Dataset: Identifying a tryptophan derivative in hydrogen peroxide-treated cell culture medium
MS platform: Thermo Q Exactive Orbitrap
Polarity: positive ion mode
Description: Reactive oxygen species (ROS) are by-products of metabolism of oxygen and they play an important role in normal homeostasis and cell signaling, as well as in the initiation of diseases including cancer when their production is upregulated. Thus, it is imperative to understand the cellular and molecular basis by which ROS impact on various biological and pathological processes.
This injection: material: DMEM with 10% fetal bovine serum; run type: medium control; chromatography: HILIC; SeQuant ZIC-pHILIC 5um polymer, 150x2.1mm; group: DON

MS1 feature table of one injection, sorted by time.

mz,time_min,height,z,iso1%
904.7880,7.74,6.4e4,-,-
279.2515,7.74,6.3e4,-,-
217.0956,7.74,6.1e4,-,-
628.3223,7.74,5.9e4,-,-
192.9438,7.74,5.8e4,-,-
174.1272,7.74,4.9e4,-,-
92.0623,7.74,4.6e4,-,-
353.4284,7.74,4.6e4,-,-
277.1787,7.74,4.6e4,-,-
118.1093,7.76,3.5e5,-,-
131.6819,7.76,9.4e4,-,-
225.0286,7.76,7.3e4,-,-
131.6853,7.76,7.0e4,-,-
258.0926,7.76,5.7e4,-,-
133.8426,7.76,5.1e4,-,-
467.1871,7.76,4.7e4,-,-
226.1936,7.76,4.5e4,-,-
292.1945,7.76,3.9e4,-,-
107.9671,7.78,2.7e5,-,-
263.1954,7.78,1.9e5,-,-
80.0500,7.78,1.8e5,-,-
154.0832,7.78,1.6e5,-,-
270.2126,7.78,9.6e4,-,-
308.1336,7.78,8.6e4,-,-
184.0631,7.78,6.3e4,-,-
326.1912,7.78,5.6e4,-,-
461.6223,7.78,5.6e4,-,-
348.1601,7.78,5.4e4,-,-
353.4323,7.78,5.2e4,-,-
276.1906,7.78,4.5e4,-,-
432.2368,7.78,4.3e4,-,-
138.1219,7.80,3.9e5,-,-
190.0833,7.80,1.8e5,-,-
74.0872,7.80,1.7e5,-,-
190.1067,7.80,1.4e5,-,-
180.1450,7.80,1.3e5,-,-
367.1487,7.80,1.2e5,-,-
115.0756,7.80,1.0e5,-,-
194.0839,7.80,9.6e4,-,-
119.0834,7.80,8.0e4,-,-
366.1855,7.80,6.9e4,-,-
302.1199,7.82,5.1e5,-,-
173.1279,7.82,4.8e5,-,-
132.1849,7.82,4.6e5,-,-
343.1884,7.82,1.4e5,-,-
133.1271,7.82,1.3e5,-,-
131.9179,7.82,1.0e5,-,-
137.1122,7.82,9.7e4,-,-
131.6820,7.82,8.0e4,-,-
257.0734,7.82,6.5e4,-,-
202.0832,7.82,5.5e4,-,-
226.1959,7.82,5.3e4,-,-
904.7748,7.82,4.5e4,-,-
86.1109,7.84,4.1e5,-,-
286.1517,7.84,3.4e5,-,-
261.1435,7.84,1.3e5,-,-
197.1642,7.84,9.6e4,-,-
236.1235,7.84,9.6e4,-,-
150.0251,7.87,3.3e5,-,-
118.1101,7.87,2.4e5,-,-
160.0961,7.87,5.8e4,-,-
408.2215,7.87,4.7e4,-,-
97.0652,7.87,4.6e4,-,-
156.0358,7.89,3.3e5,-,-
262.1274,7.89,2.5e5,-,-
133.0588,7.89,7.8e4,-,-
150.0905,7.91,3.9e5,-,-
127.0727,7.91,1.5e5,-,-
121.0397,7.91,9.9e4,-,-
123.0555,7.91,8.1e4,-,-
176.0652,7.91,7.4e4,-,-
303.1233,7.91,6.1e4,-,-
156.1061,7.94,3.8e5,-,-
138.0188,7.94,1.6e5,-,-
212.0379,7.94,1.6e5,-,-
461.6280,7.94,4.5e4,-,-
155.9651,7.96,1.8e5,-,-
115.0868,7.96,1.5e5,-,-
149.9575,7.96,1.5e5,-,-
117.1024,7.96,8.2e4,-,-
139.0204,7.96,6.8e4,-,-
152.0199,7.96,4.5e4,-,-
94.0454,7.96,4.2e4,-,-
279.2547,7.96,4.1e4,-,-
132.9477,7.96,3.9e4,-,-
105.0371,7.96,3.9e4,-,-
301.0919,7.99,5.1e5,-,-
140.0441,7.99,3.6e5,-,-
148.0602,7.99,1.6e5,-,-
200.0352,7.99,1.5e5,-,-
108.0603,7.99,1.4e5,-,-
194.0215,7.99,1.3e5,-,-
178.0535,7.99,1.1e5,-,-
157.0645,7.99,1.1e5,-,-
106.0490,7.99,9.9e4,-,-
154.0720,7.99,7.7e4,-,-
134.0310,7.99,6.2e4,-,-
205.2560,7.99,4.8e4,-,-
253.0058,7.99,4.8e4,-,-
218.1532,7.99,4.7e4,-,-
114.0552,7.99,4.3e4,-,-
318.0936,7.99,4.1e4,-,-
151.0277,7.99,4.1e4,-,-
151.0575,8.01,3.2e5,-,-
87.0268,8.01,2.1e5,-,-
184.0711,8.01,1.7e5,-,-
144.1016,8.01,1.1e5,-,-
157.0785,8.01,9.2e4,-,-
172.0396,8.01,8.2e4,-,-
166.1072,8.01,7.7e4,-,-
361.1447,8.01,7.5e4,-,-
178.1068,8.01,6.2e4,-,-
105.0502,8.01,6.0e4,-,-
213.1226,8.01,5.9e4,-,-
402.5811,8.01,5.6e4,-,-
89.0423,8.01,5.1e4,-,-
153.0507,8.01,4.6e4,-,-
154.0649,8.01,4.6e4,-,-
270.0574,8.01,4.2e4,-,-
202.1179,8.01,4.1e4,-,-
162.4543,8.01,4.0e4,-,-
144.0806,8.04,2.4e5,-,-
205.1505,8.04,2.2e5,1,11
138.0781,8.04,1.7e5,-,-
133.0598,8.04,1.6e5,-,-
188.1168,8.04,1.2e5,-,-
157.0968,8.04,1.0e5,-,-
170.0596,8.04,9.0e4,-,-
234.0487,8.04,7.0e4,-,-
130.0651,8.04,6.7e4,-,-
139.0797,8.04,6.5e4,-,-
188.1391,8.04,4.5e4,-,-
160.1077,8.04,4.3e4,-,-
322.1863,8.04,4.2e4,-,-
156.0351,8.06,4.5e5,-,-
88.0910,8.06,3.1e5,-,-
91.0402,8.06,2.5e5,-,-
409.1859,8.06,2.1e5,1,29
367.1587,8.06,1.1e5,-,-
105.0565,8.06,1.0e5,-,-
302.0954,8.06,8.8e4,-,-
106.0501,8.06,6.5e4,-,-
109.0839,8.06,4.9e4,-,-
400.2428,8.06,4.3e4,-,-
124.0414,8.06,4.3e4,-,-
276.0712,8.06,4.2e4,-,-
88.0613,8.08,3.7e5,-,-
243.0522,8.08,3.3e5,1,14
132.0809,8.08,1.9e5,-,-
272.1247,8.08,1.8e5,-,-
111.0593,8.08,1.0e5,-,-
133.0718,8.08,9.4e4,-,-
155.0540,8.08,9.2e4,-,-
186.1233,8.08,4.6e4,-,-
105.0426,8.08,4.2e4,-,-
159.0914,8.10,3.1e5,-,-
249.0601,8.10,2.3e5,1,11
118.0653,8.10,2.2e5,-,-
212.0391,8.10,1.4e5,-,-
206.0940,8.10,1.1e5,-,-
294.5978,8.10,9.7e4,-,-
295.0964,8.10,7.0e4,-,-
228.0347,8.10,6.7e4,-,-
161.0915,8.10,6.6e4,-,-
143.0727,8.10,5.6e4,-,-
91.0547,8.10,4.4e4,-,-
283.0735,8.10,4.1e4,-,-
259.0197,8.10,4.1e4,-,-
205.0427,8.13,2.2e5,-,-
205.1485,8.13,1.5e5,-,-
199.1991,8.13,1.2e5,-,-
416.1838,8.13,9.9e4,-,-
138.0770,8.13,8.4e4,-,-
295.1278,8.13,5.2e4,-,-
232.1171,8.13,4.9e4,-,-
160.1080,8.13,4.0e4,-,-
70.0658,8.15,1.8e5,-,-
89.0731,8.15,7.9e4,-,-
88.0914,8.17,3.3e5,-,-
150.0257,8.17,2.0e5,-,-
288.1544,8.17,6.7e4,-,-
93.0452,8.17,5.3e4,-,-
162.9838,8.19,8.0e4,-,-
227.1130,8.19,7.8e4,-,-
225.1954,8.21,7.6e4,-,-
138.0548,8.23,1.4e5,-,-
145.0970,8.23,4.1e4,-,-
186.0756,8.26,7.7e4,-,-
200.1751,8.28,4.6e4,-,-
244.0785,8.30,5.2e5,1,7
204.0862,8.30,3.9e5,-,-
222.0966,8.30,2.0e5,-,-
221.0914,8.30,1.8e5,-,-
144.0346,8.30,6.0e4,-,-
191.1020,8.30,4.4e4,-,-
194.0529,8.30,4.2e4,-,-
236.1485,8.30,4.0e4,-,-
112.0508,8.32,4.5e5,1,3
187.1073,8.32,1.9e5,1,8
144.0336,8.32,6.8e4,-,-
98.0426,8.32,5.0e4,-,-
173.0417,8.32,4.0e4,-,-
244.0921,8.35,3.4e5,1,8
157.0604,8.35,1.2e5,-,-
266.0738,8.35,6.6e4,-,-
194.0476,8.35,6.6e4,-,-
402.5814,8.35,4.8e4,2,35
206.1147,8.37,8.0e4,-,-
126.0551,8.37,7.3e4,-,-
239.2111,8.37,4.5e4,-,-
98.0432,8.42,4.4e4,-,-
237.0863,8.44,2.3e5,1,9
144.0970,8.44,6.4e4,-,-
98.0782,8.44,4.8e4,-,-
100.0398,8.46,1.2e5,-,-
122.0936,8.46,4.3e4,-,-
120.0657,8.49,5.4e4,-,-
105.0743,8.49,4.6e4,-,-
141.0508,8.51,7.0e4,-,-
203.1385,8.51,4.0e4,-,-
156.0763,8.55,4.7e5,-,-
198.1233,8.55,3.4e5,1,7
128.9536,8.55,2.9e5,-,-
217.1177,8.55,2.2e5,-,-
120.1021,8.55,1.8e5,-,-
229.1540,8.55,1.0e5,1,12
124.0871,8.55,9.7e4,-,-
182.0477,8.55,6.8e4,-,-
257.1235,8.55,6.7e4,-,-
148.0966,8.58,1.4e5,-,-
130.1056,8.58,9.8e4,-,-
160.0964,8.58,5.4e4,-,-
125.0711,8.58,4.4e4,-,-
122.0065,8.58,4.0e4,-,-
337.1131,8.60,9.0e4,-,-
112.0998,8.60,4.6e4,-,-
118.0630,8.62,2.1e5,-,-
221.0738,8.65,4.4e4,-,-
103.0505,8.67,3.6e5,-,-
72.0922,8.67,1.7e5,-,-
288.2019,8.67,1.4e5,1,16
130.0862,8.67,1.2e5,-,-
202.0418,8.67,4.7e4,-,-
258.0705,8.69,3.9e5,1,7
235.0915,8.69,3.3e5,1,7
252.1180,8.69,7.2e4,-,-
468.1608,8.69,6.6e4,-,-
237.0513,8.69,4.1e4,-,-
118.1091,8.71,5.3e5,-,-
73.0783,8.71,3.0e5,-,-
212.1383,8.71,2.6e5,1,13
118.0162,8.71,2.0e5,-,-
127.1228,8.71,1.5e5,-,-
212.0376,8.71,1.3e5,-,-
84.0813,8.71,9.2e4,-,-
195.1121,8.71,7.5e4,-,-
81.0453,8.71,5.1e4,-,-
236.0885,8.71,4.1e4,-,-
72.0925,8.74,4.5e5,-,-
72.0705,8.74,4.4e5,-,-
210.1230,8.74,7.4e4,-,-
118.4424,8.76,5.0e4,-,-
217.0810,8.76,4.5e4,-,-
336.1193,8.76,4.3e4,-,-
117.7339,8.76,4.1e4,-,-
124.0743,8.78,4.2e5,-,-
162.0495,8.78,3.4e5,-,-
118.0166,8.78,1.9e5,-,-
358.1838,8.78,1.4e5,-,-
274.0442,8.78,9.3e4,-,-
125.1061,8.78,7.9e4,-,-
241.1783,8.78,4.8e4,-,-
184.1802,8.78,4.5e4,-,-
118.4397,8.78,4.0e4,-,-
304.1739,8.78,4.0e4,-,-
73.0784,8.80,4.7e5,-,-
314.1374,8.80,1.8e5,1,13
140.0678,8.80,1.5e5,-,-
329.1727,8.80,1.4e5,-,-
222.1078,8.80,1.2e5,-,-
235.1642,8.80,1.1e5,-,-
166.0716,8.80,1.1e5,-,-
353.1671,8.80,1.0e5,-,-
390.1899,8.80,1.0e5,-,-
80.0500,8.80,9.6e4,-,-
178.1066,8.80,9.4e4,-,-
77.0797,8.80,9.0e4,-,-
298.1599,8.80,8.7e4,-,-
394.2056,8.80,7.1e4,-,-
356.2165,8.80,5.9e4,-,-
396.1939,8.80,5.9e4,-,-
260.1959,8.80,5.7e4,-,-
117.7315,8.80,5.5e4,-,-
75.0558,8.80,4.9e4,-,-
233.0890,8.80,4.2e4,-,-
412.1715,8.80,4.1e4,-,-
119.0599,8.80,3.9e4,-,-
213.0929,8.80,3.9e4,-,-
96.0812,8.82,3.1e5,-,-
159.1122,8.82,3.0e5,-,-
374.2122,8.82,1.8e5,-,-
196.0627,8.82,1.5e5,-,-
238.0854,8.82,1.5e5,-,-
76.0884,8.82,1.2e5,-,-
146.0805,8.82,9.7e4,-,-
311.2066,8.82,6.5e4,-,-
284.1360,8.82,5.6e4,-,-
257.1849,8.82,5.5e4,-,-
396.2036,8.82,5.1e4,-,-
198.0753,8.82,5.0e4,-,-
320.1514,8.82,4.6e4,-,-
122.0933,8.82,4.6e4,-,-
278.1223,8.82,4.1e4,-,-
467.1871,8.82,4.1e4,-,-
263.1343,8.82,4.0e4,-,-
262.1751,8.84,1.1e5,-,-
380.2260,8.84,8.7e4,-,-
301.1098,8.84,8.4e4,-,-
165.1261,8.84,5.8e4,-,-
100.0945,8.84,4.6e4,-,-
194.1169,8.84,4.2e4,-,-
279.1116,8.84,4.2e4,-,-
240.1079,8.84,4.1e4,-,-
124.0751,8.86,4.6e5,-,-
257.1459,8.86,7.9e4,-,-
77.1043,8.89,9.6e4,-,-
168.0634,8.89,8.0e4,-,-
124.1748,8.89,7.2e4,-,-
72.0700,8.91,4.7e5,1,7
124.1245,8.91,3.6e5,-,-
118.1557,8.91,3.4e5,-,-
212.1488,8.91,1.1e5,-,-
72.1145,8.91,9.9e4,-,-
207.0182,8.91,4.2e4,-,-
118.0161,8.93,4.1e5,-,-
118.1569,8.93,1.3e5,-,-
72.0479,8.93,1.2e5,-,-
77.1039,8.93,1.0e5,-,-
124.0244,8.93,8.8e4,-,-
130.9661,8.93,8.7e4,-,-
120.0867,8.93,8.2e4,-,-
117.9967,8.93,5.2e4,-,-
310.1751,8.93,4.7e4,-,-
209.2005,8.93,4.4e4,-,-
152.0561,8.95,1.9e5,-,-
322.0535,8.95,1.4e5,-,-
256.1069,8.95,4.9e4,-,-
118.0638,8.97,4.6e5,-,-
400.8864,8.97,3.9e4,-,-
177.0872,8.99,4.9e4,-,-
116.0025,9.02,3.8e5,-,-
122.1574,9.02,3.2e5,-,-
116.1385,9.02,2.4e5,-,-
116.9985,9.02,2.2e5,-,-
117.1364,9.02,1.3e5,-,-
246.0938,9.02,7.1e4,-,-
628.3220,9.02,5.7e4,-,-
144.0659,9.04,2.1e5,-,-
75.0878,9.04,1.1e5,-,-
166.0476,9.04,1.1e5,-,-
337.1126,9.04,9.2e4,-,-
160.0339,9.04,8.9e4,-,-
70.0762,9.04,8.8e4,-,-
121.1051,9.04,6.2e4,-,-
71.0734,9.04,5.7e4,-,-
461.6254,9.04,5.4e4,-,-
161.0310,9.04,5.2e4,-,-
245.0968,9.04,4.4e4,-,-
243.1606,9.07,2.5e5,-,-
328.1542,9.07,1.5e5,-,-
75.0642,9.07,1.4e5,-,-
125.0379,9.07,7.2e4,-,-
74.0791,9.07,7.2e4,-,-
121.7143,9.07,5.8e4,-,-
122.4556,9.07,5.3e4,-,-
279.2548,9.07,4.6e4,-,-
194.0472,9.07,4.4e4,-,-
241.1536,9.09,3.8e5,1,17
138.0522,9.09,2.0e5,-,-
74.0728,9.09,1.7e5,-,-
225.0319,9.09,8.0e4,-,-
904.7722,9.09,5.3e4,-,-
227.0299,9.09,5.2e4,-,-
226.1933,9.09,5.2e4,-,-
259.1288,9.09,4.7e4,-,-
242.0832,9.09,4.3e4,-,-
461.6180,9.09,4.3e4,-,-
279.2519,9.09,4.1e4,-,-
291.6388,9.09,4.1e4,-,-
237.1467,9.11,3.1e5,-,-
163.1103,9.11,2.1e5,-,-
238.1439,9.11,1.6e5,-,-
121.7114,9.11,8.2e4,-,-
122.4587,9.11,8.1e4,-,-
224.1120,9.11,7.0e4,-,-
124.0410,9.11,6.8e4,-,-
99.0557,9.11,6.5e4,-,-
219.0181,9.11,5.9e4,-,-
186.9369,9.11,5.4e4,-,-
116.4180,9.11,5.2e4,-,-
